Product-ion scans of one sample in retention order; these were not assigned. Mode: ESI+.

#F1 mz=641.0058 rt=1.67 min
Peak m/z | relative abundance
602.0229 | 1000
603.0317 | 244
622.0138 | 163
384.2552 | 141
401.1180 | 136
604.0238 | 120
258.9914 | 116
520.0074 | 106
519.2628 | 94
230.0394 | 90
637.9597 | 90
583.0461 | 88

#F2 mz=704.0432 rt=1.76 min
Peak m/z | relative abundance
644.0148 | 1000
602.0195 | 230
645.0140 | 182
102.9699 | 88
166.9176 | 82
603.0258 | 80
582.0236 | 68
366.0958 | 67
686.9803 | 64
542.0152 | 63
460.9640 | 62
602.8855 | 61
239.1034 | 58
629.9793 | 55
457.9854 | 53
608.7131 | 53
267.1218 | 52
471.8026 | 52

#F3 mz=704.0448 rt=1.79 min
Peak m/z | relative abundance
644.0096 | 1000
602.0255 | 420
645.0148 | 222
622.0261 | 163
582.0153 | 114
557.4843 | 104
685.9726 | 89
395.1309 | 84
547.9690 | 73
600.7837 | 71
265.0190 | 65
327.0796 | 65
250.8870 | 61
347.2070 | 61
527.5226 | 59
561.9835 | 59
457.9675 | 55
551.0479 | 54

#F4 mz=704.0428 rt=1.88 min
Peak m/z | relative abundance
644.0069 | 1000
645.0135 | 306
602.0289 | 233
603.0143 | 92
681.0104 | 77
482.9763 | 63
642.0307 | 63
387.0858 | 62
314.0000 | 61
685.9744 | 55
644.5508 | 54
666.9473 | 54
179.0630 | 53
338.9911 | 53
476.0598 | 52
562.0276 | 52
469.0964 | 47
604.9785 | 46

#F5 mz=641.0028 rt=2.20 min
Peak m/z | relative abundance
602.0233 | 1000
540.0067 | 261
603.0349 | 170
395.8378 | 98
432.8121 | 94
582.0064 | 92
400.9904 | 91
481.0001 | 83
641.0092 | 83
519.0837 | 80
429.0466 | 78
518.0109 | 78
381.1437 | 75
347.0550 | 73
621.0093 | 73
195.0145 | 72
307.9587 | 69
410.0047 | 67

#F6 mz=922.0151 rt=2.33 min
Peak m/z | relative abundance
922.0106 | 1000
789.9864 | 111
282.9358 | 107
644.0153 | 87
208.0644 | 78
425.8729 | 77
242.0282 | 74
222.0902 | 72
806.0488 | 71
729.7575 | 66
771.8586 | 66
243.9884 | 64
418.9790 | 63
730.8237 | 63
300.9218 | 58
445.1642 | 57
433.0175 | 54
642.2426 | 54

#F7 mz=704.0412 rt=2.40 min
Peak m/z | relative abundance
644.0015 | 1000
685.9677 | 124
602.0270 | 112
645.0178 | 84
487.3767 | 80
353.9244 | 78
603.0054 | 77
324.8662 | 74
484.9130 | 67
173.0793 | 63
405.1604 | 62
425.9238 | 60
441.0940 | 60
550.0700 | 55
654.8330 | 55
446.1275 | 53

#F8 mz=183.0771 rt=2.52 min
Peak m/z | relative abundance
163.0256 | 1000
181.0364 | 917
119.0034 | 486
139.0504 | 412
161.0651 | 331
137.0118 | 298
183.0772 | 277
145.0167 | 255
155.0219 | 221
100.9887 | 192
179.0150 | 177
143.0015 | 100
133.0140 | 81
109.0356 | 74
126.0400 | 71
164.0197 | 63
98.9757 | 62
140.9803 | 60

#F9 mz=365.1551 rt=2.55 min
Peak m/z | relative abundance
363.1621 | 1000
305.1557 | 490
251.0785 | 55
178.1165 | 47
306.1665 | 45
149.0219 | 40
257.1062 | 40
217.0963 | 39
223.0494 | 37
199.0488 | 36
207.0480 | 34
321.1288 | 33
253.1280 | 33
233.0706 | 31
190.9651 | 30
193.0848 | 29
228.0893 | 29
252.9798 | 29

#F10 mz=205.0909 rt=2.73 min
Peak m/z | relative abundance
181.0379 | 1000
163.0278 | 709
161.0652 | 693
189.0432 | 621
183.0780 | 599
205.0909 | 280
145.0159 | 261
137.0118 | 202
139.0525 | 140
155.0211 | 131
100.9895 | 126
136.0588 | 117
163.0583 | 117
119.0016 | 108
182.0414 | 86
148.0585 | 72
179.0246 | 66
142.9987 | 51

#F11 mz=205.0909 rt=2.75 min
Peak m/z | relative abundance
163.0285 | 1000
181.0373 | 775
189.0422 | 620
205.0887 | 548
183.0754 | 521
136.0611 | 441
161.0641 | 406
119.0018 | 296
139.0492 | 202
145.0164 | 151
160.0674 | 151
137.0108 | 146
178.0421 | 146
187.0214 | 143
179.0214 | 141
142.9987 | 132
155.0196 | 120
105.0744 | 118

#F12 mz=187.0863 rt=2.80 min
Peak m/z | relative abundance
187.0863 | 1000
185.0993 | 131
165.1430 | 119
185.0678 | 108
99.9706 | 105
113.0249 | 91
169.0796 | 89
173.1017 | 86
130.0593 | 76
131.0705 | 76
145.0343 | 74
176.0587 | 71
100.9899 | 68
182.0568 | 64
146.0822 | 62
153.0004 | 62
176.9792 | 61
162.0525 | 59

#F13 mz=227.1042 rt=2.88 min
Peak m/z | relative abundance
207.0532 | 1000
181.0361 | 512
163.0287 | 383
227.1036 | 366
189.0434 | 310
183.0787 | 298
205.0890 | 292
225.0636 | 248
161.0652 | 208
208.0619 | 98
139.0477 | 95
118.9979 | 84
137.0103 | 83
145.0185 | 74
200.1312 | 69
184.0774 | 68
204.0609 | 67
211.0512 | 63

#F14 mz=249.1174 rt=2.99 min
Peak m/z | relative abundance
207.0547 | 1000
249.1183 | 684
233.0684 | 517
227.1046 | 401
205.0888 | 302
189.0447 | 279
225.0632 | 243
181.0388 | 235
161.0664 | 161
196.0847 | 157
160.0764 | 141
163.0236 | 126
100.9866 | 112
118.9976 | 105
159.0877 | 104
145.0203 | 101
137.0158 | 97
174.0760 | 86

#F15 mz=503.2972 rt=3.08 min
Peak m/z | relative abundance
133.0890 | 1000
177.1190 | 236
134.0973 | 116
131.0730 | 96
221.1414 | 72
178.1156 | 48
239.1565 | 45
259.1038 | 30
371.2219 | 27
215.0713 | 27
135.1126 | 27
151.1103 | 27
223.1535 | 25
175.1017 | 24
462.1211 | 24
117.0899 | 22
141.0785 | 22
287.2031 | 22

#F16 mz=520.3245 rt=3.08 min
Peak m/z | relative abundance
133.0866 | 1000
177.1147 | 397
503.3164 | 136
221.1404 | 98
178.1164 | 67
504.3142 | 57
265.1743 | 56
175.0955 | 56
134.0937 | 54
131.0749 | 46
327.2053 | 44
319.0978 | 42
117.0917 | 38
371.2335 | 35
415.2675 | 35
179.1314 | 34
222.1440 | 32
283.1748 | 31

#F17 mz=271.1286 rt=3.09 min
Peak m/z | relative abundance
207.0598 | 1000
251.0910 | 992
233.0786 | 636
249.1184 | 492
181.0369 | 443
165.0029 | 419
161.0662 | 386
227.1045 | 244
181.0643 | 240
221.0774 | 238
209.1035 | 236
233.0426 | 232
231.0567 | 222
228.1015 | 209
163.0219 | 191
247.1017 | 191
206.0181 | 181
189.0395 | 177

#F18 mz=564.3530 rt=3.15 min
Peak m/z | relative abundance
133.0836 | 1000
177.1099 | 355
547.3342 | 88
134.0851 | 77
221.1392 | 74
221.1647 | 69
131.0687 | 49
175.0943 | 44
547.2722 | 39
134.1060 | 33
547.4113 | 31
219.1175 | 29
283.1689 | 29
548.3375 | 28
265.2027 | 25
117.0909 | 23
548.2771 | 22
265.1661 | 22

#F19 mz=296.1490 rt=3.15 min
Peak m/z | relative abundance
207.0480 | 1000
251.0949 | 946
277.0974 | 719
294.1612 | 576
255.1023 | 435
272.1392 | 406
251.0614 | 399
163.0297 | 295
188.9925 | 295
252.1038 | 284
207.0824 | 281
208.0862 | 266
208.1605 | 266
278.1103 | 266
124.9519 | 255
139.0851 | 255
155.0772 | 245
177.0208 | 237

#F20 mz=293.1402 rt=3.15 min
Peak m/z | relative abundance
293.1437 | 1000
251.0835 | 552
277.0973 | 545
271.1305 | 233
207.0536 | 229
233.0780 | 139
218.0949 | 135
271.1575 | 116
251.1220 | 107
174.0666 | 102
196.0849 | 97
133.0859 | 91
252.0810 | 81
249.1141 | 76
205.0987 | 69
145.0183 | 64
233.0237 | 63
251.0293 | 62

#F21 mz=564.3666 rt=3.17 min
Peak m/z | relative abundance
133.0872 | 1000
177.1201 | 281
547.3163 | 268
221.1505 | 187
177.0977 | 160
327.2101 | 119
134.0923 | 91
283.1583 | 89
103.0402 | 86
284.0112 | 84
176.0844 | 79
310.2033 | 78
190.1370 | 74
179.1031 | 73
138.0542 | 71
339.9749 | 71
441.9219 | 71
117.0865 | 68

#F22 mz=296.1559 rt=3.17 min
Peak m/z | relative abundance
277.0937 | 1000
124.0716 | 731
167.0607 | 537
265.1452 | 515
205.0720 | 500
279.0934 | 500
294.0987 | 500
168.1461 | 492
209.0545 | 492
262.1000 | 492
191.1192 | 485
186.0508 | 470
253.0762 | 470
255.1661 | 463
222.1027 | 455
222.9769 | 455
212.0302 | 448
215.0531 | 448

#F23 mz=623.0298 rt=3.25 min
Peak m/z | relative abundance
540.0051 | 1000
623.0306 | 918
477.9887 | 367
558.0161 | 276
475.9928 | 190
393.9717 | 187
455.9875 | 180
413.9774 | 134
415.9711 | 131
541.0078 | 104
331.9532 | 102
351.9609 | 84
289.9440 | 82
457.9862 | 59
269.9357 | 54
373.9629 | 52
353.9543 | 51
478.9888 | 50

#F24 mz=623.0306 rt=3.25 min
Peak m/z | relative abundance
540.0046 | 1000
623.0302 | 850
477.9865 | 388
558.0149 | 363
475.9912 | 268
455.9866 | 232
393.9688 | 229
413.9746 | 174
415.9706 | 150
331.9537 | 133
541.0081 | 122
351.9588 | 103
457.9848 | 83
289.9428 | 80
478.9895 | 55
395.9647 | 54
353.9536 | 51
291.9378 | 45

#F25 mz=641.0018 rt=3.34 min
Peak m/z | relative abundance
602.0220 | 1000
603.0248 | 273
641.0054 | 216
622.0146 | 206
136.0215 | 160
582.0224 | 145
283.1050 | 141
168.0014 | 132
435.1577 | 132
542.0126 | 126
366.9856 | 122
325.1480 | 118
403.0880 | 113
315.9928 | 109
539.9831 | 107
435.2058 | 103
440.9181 | 103
477.9833 | 103

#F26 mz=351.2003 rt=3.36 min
Peak m/z | relative abundance
133.0840 | 1000
177.1087 | 906
263.0855 | 641
175.0956 | 524
349.1811 | 421
221.1457 | 388
262.1332 | 388
184.1026 | 311
283.1880 | 304
297.9808 | 275
347.1782 | 265
212.1133 | 252
281.1749 | 243
211.0931 | 240
291.1850 | 240
179.0994 | 227
187.0071 | 227
207.1129 | 227

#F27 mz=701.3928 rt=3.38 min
Peak m/z | relative abundance
701.3890 | 1000
644.0400 | 133
644.0038 | 81
604.0345 | 57
321.2380 | 56
172.8773 | 54
128.0622 | 53
184.1383 | 53
388.7856 | 51
520.0882 | 51
567.9013 | 51
622.0229 | 51
392.0103 | 50
522.0740 | 50
215.0845 | 49
501.2468 | 48
519.1505 | 47
679.9794 | 47

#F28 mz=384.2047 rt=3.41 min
Peak m/z | relative abundance
207.1025 | 1000
283.1539 | 824
133.0839 | 784
359.2549 | 637
177.1112 | 554
224.1517 | 515
140.1015 | 505
269.0711 | 461
164.0759 | 451
109.0667 | 431
181.0887 | 431
364.1782 | 387
265.1428 | 368
277.0957 | 368
280.0667 | 368
233.0762 | 363
245.0689 | 358
203.1383 | 353

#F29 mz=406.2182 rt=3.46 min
Peak m/z | relative abundance
406.2139 | 1000
133.0852 | 309
169.0809 | 195
208.0641 | 171
287.1491 | 171
163.0403 | 152
189.0392 | 152
348.2534 | 135
382.1839 | 132
368.1741 | 125
136.1010 | 122
166.0585 | 122
350.1008 | 120
277.0945 | 119
134.0864 | 114
125.0677 | 108
165.0663 | 106
251.0839 | 106

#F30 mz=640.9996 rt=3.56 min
Peak m/z | relative abundance
602.0302 | 1000
603.0189 | 409
598.3904 | 226
210.0751 | 210
437.1306 | 191
403.9955 | 188
540.0109 | 180
605.0732 | 177
435.0795 | 175
290.9767 | 172
160.0984 | 167
187.1336 | 167
539.9567 | 167
293.0410 | 161
502.9974 | 161
335.1094 | 159
245.0491 | 156
229.0786 | 151

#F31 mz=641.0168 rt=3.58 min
Peak m/z | relative abundance
602.0252 | 1000
603.0076 | 277
209.0882 | 177
288.0812 | 170
539.9936 | 170
562.0209 | 162
387.9524 | 160
433.1376 | 160
249.1365 | 157
595.0593 | 157
562.3269 | 155
205.0140 | 147
267.9013 | 145
351.1221 | 145
533.2548 | 140
517.0035 | 137
551.2633 | 135
262.9132 | 132

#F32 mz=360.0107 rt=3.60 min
Peak m/z | relative abundance
163.0364 | 1000
200.9324 | 788
177.0563 | 758
351.2199 | 737
204.8873 | 707
254.2144 | 707
353.2705 | 687
170.0765 | 677
318.9517 | 677
219.1076 | 636
282.1161 | 636
297.1312 | 626
213.9893 | 616
258.0646 | 616
161.0192 | 606
166.0847 | 606
303.0152 | 606
321.2112 | 566

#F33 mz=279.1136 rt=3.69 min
Peak m/z | relative abundance
219.0925 | 1000
279.1143 | 546
248.0961 | 526
247.0893 | 491
206.0819 | 256
220.0969 | 204
185.0745 | 142
249.0977 | 142
262.1353 | 119
263.1400 | 74
196.0986 | 63
208.0900 | 61
181.0433 | 48
261.1402 | 48
197.1026 | 45
157.0905 | 44
201.0509 | 42
235.1305 | 41

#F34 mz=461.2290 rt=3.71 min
Peak m/z | relative abundance
461.2298 | 1000
213.1494 | 73
253.0694 | 54
180.1358 | 46
245.0743 | 45
287.1506 | 45
105.0601 | 43
139.0867 | 43
181.0942 | 42
208.0305 | 42
220.0344 | 42
305.0827 | 37
199.0594 | 37
255.1524 | 37
173.1190 | 36
112.0495 | 35
157.0653 | 35
124.0783 | 34

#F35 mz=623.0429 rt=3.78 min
Peak m/z | relative abundance
540.0115 | 1000
623.0401 | 819
477.9947 | 369
558.0225 | 341
475.9977 | 267
455.9919 | 237
393.9702 | 223
331.9568 | 154
413.9765 | 150
415.9746 | 130
541.0167 | 102
351.9651 | 90
457.9911 | 70
289.9460 | 67
287.9493 | 61
478.9803 | 58
329.9643 | 53
291.9424 | 52

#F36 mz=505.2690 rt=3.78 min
Peak m/z | relative abundance
505.2747 | 1000
100.9904 | 108
165.1386 | 108
98.9909 | 103
133.0876 | 90
474.2896 | 89
282.0522 | 65
373.8672 | 65
259.0877 | 62
220.1102 | 61
214.0897 | 59
384.1117 | 59
410.0943 | 59
454.1373 | 59
142.0929 | 58
178.0771 | 58
358.1770 | 58
451.3239 | 58

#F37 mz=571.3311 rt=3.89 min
Peak m/z | relative abundance
201.1117 | 1000
245.1380 | 438
227.1265 | 112
289.1500 | 99
183.1003 | 88
421.2469 | 77
99.0495 | 76
538.2432 | 75
510.0786 | 73
411.1030 | 72
453.2020 | 71
294.1106 | 69
331.1864 | 67
302.1383 | 64
548.1091 | 63
383.1319 | 62
412.9644 | 62
475.2207 | 62

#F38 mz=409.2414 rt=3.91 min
Peak m/z | relative abundance
215.1276 | 1000
125.0956 | 205
216.1245 | 187
197.1196 | 109
163.0481 | 76
307.1003 | 71
107.0842 | 67
203.1685 | 63
179.1150 | 62
301.0892 | 62
151.0434 | 61
153.0694 | 61
388.0356 | 61
254.9366 | 60
321.6824 | 59
390.3019 | 59
160.1212 | 58
194.0307 | 58

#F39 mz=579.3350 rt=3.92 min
Peak m/z | relative abundance
577.3314 | 1000
309.0428 | 976
133.0892 | 894
170.1142 | 847
334.0928 | 835
389.2136 | 835
323.2002 | 823
537.2490 | 823
395.0553 | 765
419.2314 | 765
577.2791 | 765
464.2287 | 730
572.0605 | 730
244.0541 | 706
363.3064 | 706
317.1876 | 694
511.1071 | 694
418.9143 | 682

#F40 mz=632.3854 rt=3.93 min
Peak m/z | relative abundance
201.1100 | 1000
245.1396 | 196
202.1162 | 188
289.1658 | 174
565.2198 | 88
287.1610 | 84
135.0133 | 82
285.1055 | 76
180.0574 | 71
458.9391 | 71
244.1627 | 70
272.1507 | 70
239.1252 | 68
112.0481 | 67
321.0474 | 67
227.0609 | 63
486.0138 | 63
284.1042 | 62

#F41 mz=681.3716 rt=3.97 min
Peak m/z | relative abundance
201.1105 | 1000
115.0430 | 551
574.0228 | 425
167.0855 | 353
622.0753 | 319
198.9442 | 314
229.1367 | 304
113.0417 | 295
365.0140 | 295
246.1102 | 290
237.0288 | 280
289.1579 | 266
380.9907 | 266
529.1820 | 266
234.1030 | 261
379.9547 | 261
472.8427 | 256
453.0782 | 251

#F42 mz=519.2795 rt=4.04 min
Peak m/z | relative abundance
133.0837 | 1000
218.1129 | 951
204.1039 | 926
321.1584 | 811
133.0604 | 746
453.1113 | 640
298.0688 | 574
319.2346 | 574
395.1930 | 566
517.2446 | 549
321.1179 | 533
333.0501 | 533
284.0229 | 525
184.9941 | 516
284.1210 | 516
315.0267 | 508
247.0602 | 500
249.1297 | 475

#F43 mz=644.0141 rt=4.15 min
Peak m/z | relative abundance
215.1294 | 1000
216.1427 | 231
303.1885 | 142
602.0281 | 122
259.1349 | 107
259.1712 | 104
601.9786 | 103
216.1059 | 85
117.0917 | 80
443.0816 | 79
197.0984 | 74
636.3644 | 74
144.0247 | 72
285.1769 | 71
125.0926 | 69
262.8304 | 66
496.1755 | 66
347.2143 | 65

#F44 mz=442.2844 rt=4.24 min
Peak m/z | relative abundance
256.2379 | 1000
381.2849 | 436
197.1266 | 201
382.2890 | 137
171.1494 | 128
257.2428 | 123
155.1167 | 88
363.2735 | 87
187.0725 | 80
170.0431 | 79
204.0971 | 76
254.2598 | 67
199.1438 | 67
225.1234 | 58
158.0887 | 52
216.1008 | 50
201.1232 | 49
280.2383 | 48

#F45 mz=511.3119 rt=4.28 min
Peak m/z | relative abundance
229.1451 | 1000
273.1686 | 171
230.1453 | 107
256.1511 | 78
244.0526 | 55
453.1409 | 53
353.1445 | 52
187.0417 | 51
358.1198 | 48
139.1203 | 46
211.1355 | 46
184.9758 | 46
339.1284 | 46
404.2246 | 45
175.1036 | 44
259.1410 | 44
431.2329 | 44
131.0866 | 43

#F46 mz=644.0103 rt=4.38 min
Peak m/z | relative abundance
229.1436 | 1000
230.1489 | 134
273.1693 | 107
644.0132 | 85
317.2048 | 65
147.1159 | 62
602.0225 | 60
133.0825 | 55
177.1097 | 55
139.1132 | 54
540.0229 | 52
164.9249 | 49
231.1454 | 48
361.2218 | 45
255.1616 | 43
300.1841 | 41
97.1024 | 36
251.1557 | 29

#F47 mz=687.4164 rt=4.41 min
Peak m/z | relative abundance
229.1428 | 1000
230.1440 | 315
273.1719 | 294
317.2023 | 233
602.0297 | 144
255.1624 | 136
211.1280 | 81
330.1370 | 78
466.0994 | 71
274.1740 | 66
223.0681 | 64
139.1107 | 60
334.1652 | 60
346.9201 | 60
299.1842 | 60
250.1782 | 58
285.0764 | 55
298.1090 | 55

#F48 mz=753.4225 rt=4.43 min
Peak m/z | relative abundance
753.4273 | 1000
229.1427 | 46
750.4737 | 25
230.1462 | 24
256.1073 | 18
749.4560 | 18
489.1908 | 15
245.0904 | 15
601.1673 | 14
357.1608 | 14
175.0971 | 14
213.1461 | 14
300.0715 | 13
427.0106 | 13
489.2443 | 13
396.8896 | 13
521.0606 | 12
521.2513 | 12

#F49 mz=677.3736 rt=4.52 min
Peak m/z | relative abundance
677.3675 | 1000
168.1051 | 57
479.2140 | 53
389.1309 | 52
302.1448 | 51
241.1335 | 46
622.0287 | 46
254.0644 | 42
382.8729 | 41
675.4086 | 41
234.1063 | 40
501.9833 | 40
585.2908 | 39
332.9480 | 38
424.9635 | 38
643.3969 | 38
242.1514 | 37
466.9327 | 37

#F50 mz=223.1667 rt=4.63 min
Peak m/z | relative abundance
207.0327 | 1000
190.9994 | 496
209.0142 | 461
169.0366 | 326
208.0316 | 255
147.0630 | 150
196.9758 | 126
151.0221 | 123
210.0171 | 120
155.0201 | 95
214.9824 | 83
171.0130 | 82
211.0107 | 79
113.0237 | 77
173.0754 | 74
104.0506 | 70
147.0854 | 69
162.0927 | 69

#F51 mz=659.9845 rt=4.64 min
Peak m/z | relative abundance
167.1035 | 1000
583.3862 | 879
144.1112 | 818
381.0650 | 778
229.1425 | 758
233.1206 | 747
267.1598 | 727
319.2368 | 707
238.1864 | 697
656.3904 | 687
321.2423 | 667
235.1442 | 657
225.1220 | 646
265.1105 | 646
139.0973 | 626
266.1470 | 626
127.1113 | 606
158.0887 | 596

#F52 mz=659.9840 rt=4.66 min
Peak m/z | relative abundance
602.0245 | 1000
583.3851 | 971
538.0027 | 700
277.2244 | 657
383.2397 | 562
240.1681 | 547
331.1931 | 547
657.3973 | 540
251.1865 | 525
644.8740 | 511
137.0560 | 496
112.9937 | 482
213.1511 | 482
250.0361 | 482
431.1865 | 474
139.0157 | 467
322.9518 | 452
386.9457 | 445

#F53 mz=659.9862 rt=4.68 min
Peak m/z | relative abundance
229.1438 | 1000
293.2476 | 474
200.1334 | 453
133.0871 | 448
216.1375 | 423
602.0197 | 407
207.1470 | 376
157.0639 | 371
134.0903 | 361
303.2004 | 361
277.0927 | 356
539.1244 | 345
215.1246 | 340
640.1409 | 340
425.0118 | 330
125.0890 | 325
187.0858 | 325
160.0929 | 320

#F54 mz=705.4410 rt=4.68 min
Peak m/z | relative abundance
705.4404 | 1000
644.0086 | 71
229.1425 | 60
627.4041 | 60
703.4161 | 56
280.1987 | 53
459.1825 | 37
264.0739 | 31
703.3696 | 29
251.0725 | 28
518.0095 | 27
119.0872 | 26
669.4459 | 26
192.1423 | 25
651.2128 | 25
246.1093 | 24
236.1096 | 24
244.1655 | 24

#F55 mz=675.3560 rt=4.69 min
Peak m/z | relative abundance
675.3593 | 1000
583.9995 | 112
111.0826 | 109
135.1156 | 97
213.9755 | 96
462.0175 | 93
211.9655 | 92
331.0431 | 92
452.2212 | 92
348.1182 | 88
419.2004 | 88
305.0349 | 86
417.1166 | 83
654.4562 | 83
279.1919 | 82
393.2195 | 82
187.1306 | 81
641.0337 | 75

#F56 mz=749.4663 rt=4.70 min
Peak m/z | relative abundance
749.4666 | 1000
747.4303 | 166
251.1333 | 62
199.1293 | 58
113.0608 | 51
316.1925 | 51
705.9708 | 51
169.0882 | 49
129.0537 | 47
303.9782 | 47
461.2388 | 46
131.0969 | 45
299.1717 | 44
349.1284 | 44
452.9142 | 44
329.1207 | 43
345.9427 | 43
247.0812 | 42

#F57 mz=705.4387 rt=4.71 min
Peak m/z | relative abundance
705.4360 | 1000
703.4205 | 211
644.0089 | 205
229.1399 | 196
361.2045 | 88
445.4193 | 85
622.0286 | 82
230.1464 | 81
307.2596 | 75
339.2499 | 73
377.0680 | 72
479.1167 | 69
703.3477 | 69
189.1342 | 68
288.0179 | 65
445.1591 | 65
582.0301 | 65
552.9940 | 64

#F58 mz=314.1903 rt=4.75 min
Peak m/z | relative abundance
314.1904 | 1000
299.1628 | 110
105.0335 | 107
149.0567 | 102
252.0897 | 52
256.1124 | 49
224.0862 | 43
273.1480 | 43
178.1328 | 40
148.0845 | 38
180.0883 | 38
251.8760 | 37
267.1089 | 37
212.1277 | 34
230.1445 | 34
288.1097 | 34
217.1697 | 33
241.9047 | 33

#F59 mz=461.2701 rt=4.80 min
Peak m/z | relative abundance
461.2734 | 1000
458.2959 | 105
211.0781 | 95
267.2232 | 92
229.1563 | 88
422.2592 | 87
160.9929 | 83
97.0676 | 81
187.0775 | 77
251.0905 | 74
301.0969 | 72
427.1940 | 71
240.9123 | 69
234.0562 | 68
136.0748 | 66
303.1106 | 65
207.0552 | 64
331.9385 | 63

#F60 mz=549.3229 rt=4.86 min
Peak m/z | relative abundance
549.3246 | 1000
547.3106 | 240
291.1596 | 78
494.0023 | 57
191.1091 | 55
207.1300 | 54
449.1384 | 46
310.1853 | 46
547.4302 | 46
133.0779 | 44
233.1259 | 43
288.0613 | 43
502.1560 | 43
217.0761 | 43
383.1397 | 43
193.1099 | 42
350.1976 | 42
272.9884 | 41

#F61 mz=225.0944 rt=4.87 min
Peak m/z | relative abundance
149.0244 | 1000
121.0293 | 166
150.0292 | 166
136.0986 | 98
154.0334 | 68
120.0533 | 67
208.0949 | 64
105.0319 | 62
148.8379 | 60
118.9428 | 57
105.0677 | 55
164.1429 | 55
128.9285 | 52
206.0828 | 49
107.0485 | 48
106.0355 | 43
195.1130 | 43
190.9734 | 41

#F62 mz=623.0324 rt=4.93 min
Peak m/z | relative abundance
540.0056 | 1000
623.0311 | 873
477.9888 | 394
558.0157 | 338
475.9931 | 239
393.9687 | 217
455.9874 | 189
413.9776 | 158
415.9738 | 139
541.0090 | 119
331.9547 | 118
351.9613 | 102
289.9423 | 87
457.9817 | 74
290.9270 | 57
373.9638 | 54
478.9909 | 47
269.9382 | 46

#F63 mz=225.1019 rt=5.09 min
Peak m/z | relative abundance
207.0924 | 1000
206.0843 | 828
225.1041 | 608
169.0771 | 339
208.0943 | 210
205.0745 | 78
196.0990 | 37
168.0719 | 32
167.0664 | 30
185.0756 | 28
150.0188 | 26
140.0761 | 24
181.1538 | 23
174.0660 | 21
178.0655 | 21
171.0880 | 21
173.9900 | 20

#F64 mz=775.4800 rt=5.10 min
Peak m/z | relative abundance
775.4789 | 1000
151.0936 | 93
773.4358 | 75
159.1096 | 74
773.4765 | 72
133.0718 | 71
173.0990 | 69
321.2464 | 66
121.0986 | 65
169.0983 | 65
337.2102 | 61
389.1984 | 61
561.2004 | 60
260.9996 | 58
346.0906 | 58
275.1560 | 57
565.0769 | 57
221.0041 | 55

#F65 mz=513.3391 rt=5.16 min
Peak m/z | relative abundance
513.3381 | 1000
171.1372 | 502
172.1414 | 59
157.0761 | 11
411.0220 | 11

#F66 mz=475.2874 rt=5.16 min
Peak m/z | relative abundance
475.2827 | 1000
323.2601 | 405
379.2854 | 182
238.0312 | 112
275.0144 | 112
240.2326 | 99
229.1282 | 96
99.0440 | 91
148.1237 | 85
209.0723 | 82
380.2905 | 78
258.1042 | 77
175.0656 | 75
151.1469 | 73
190.9570 | 72
254.9987 | 72
137.1260 | 69
145.0982 | 69

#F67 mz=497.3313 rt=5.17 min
Peak m/z | relative abundance
171.1391 | 1000
212.2364 | 378
323.2532 | 124
213.2399 | 94
142.9399 | 59
494.4293 | 55
172.1421 | 51
337.2064 | 45
379.2903 | 45
246.9732 | 34
495.3945 | 31
495.3283 | 29
245.1418 | 29
256.2643 | 29
197.0825 | 29
417.1709 | 29
250.0101 | 28
188.1504 | 27

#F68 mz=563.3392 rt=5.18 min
Peak m/z | relative abundance
563.3401 | 1000
323.2572 | 191
324.2600 | 42
419.2249 | 26
560.3721 | 11
139.1131 | 10
227.1486 | 8
437.2383 | 8
251.2393 | 7
144.9384 | 7
203.0594 | 7
266.1243 | 7
540.7536 | 7
445.1686 | 7
268.0644 | 7
560.3145 | 7
280.2365 | 7
133.0738 | 6

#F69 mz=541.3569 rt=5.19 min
Peak m/z | relative abundance
171.1356 | 1000
323.2565 | 537
212.2356 | 464
172.1435 | 207
538.4343 | 201
225.0951 | 94
539.4334 | 94
139.1134 | 70
314.1821 | 66
539.2405 | 66
121.1026 | 64
223.1783 | 64
259.1689 | 63
217.1245 | 62
200.1048 | 57
324.2695 | 56
407.1206 | 56
277.1729 | 55

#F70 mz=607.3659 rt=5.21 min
Peak m/z | relative abundance
323.2574 | 1000
607.3681 | 303
324.2641 | 199
279.2304 | 47
604.3987 | 30
268.1147 | 28
145.1040 | 28
139.1098 | 27
233.2247 | 26

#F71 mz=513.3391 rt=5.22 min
Peak m/z | relative abundance
513.3384 | 1000
511.3214 | 103
240.2355 | 67
323.2632 | 63
342.2995 | 56
315.1393 | 47
169.0504 | 44
277.1146 | 43
306.0858 | 42
347.1243 | 41
432.9763 | 41
235.1050 | 41
246.1140 | 39
253.0961 | 38
277.1438 | 38
342.2129 | 38
365.1425 | 38
135.1199 | 37

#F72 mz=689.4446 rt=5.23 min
Peak m/z | relative abundance
689.4423 | 1000
323.2574 | 106
171.1387 | 19
324.2604 | 18
687.4244 | 13
375.1988 | 7
686.4182 | 7
279.2277 | 6

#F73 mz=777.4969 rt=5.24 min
Peak m/z | relative abundance
777.4954 | 1000
323.2578 | 86
324.2610 | 27
171.1378 | 12
325.2655 | 9
172.1410 | 7
451.0949 | 5

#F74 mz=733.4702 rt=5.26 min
Peak m/z | relative abundance
733.4707 | 1000
323.2581 | 69
324.2600 | 23
731.4502 | 19
325.2651 | 12

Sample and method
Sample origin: Actinomycetes
Preparation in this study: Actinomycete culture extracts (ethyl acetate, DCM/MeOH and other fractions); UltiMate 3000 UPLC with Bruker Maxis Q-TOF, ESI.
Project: T ISH SEVEN STRAIN MODELLING
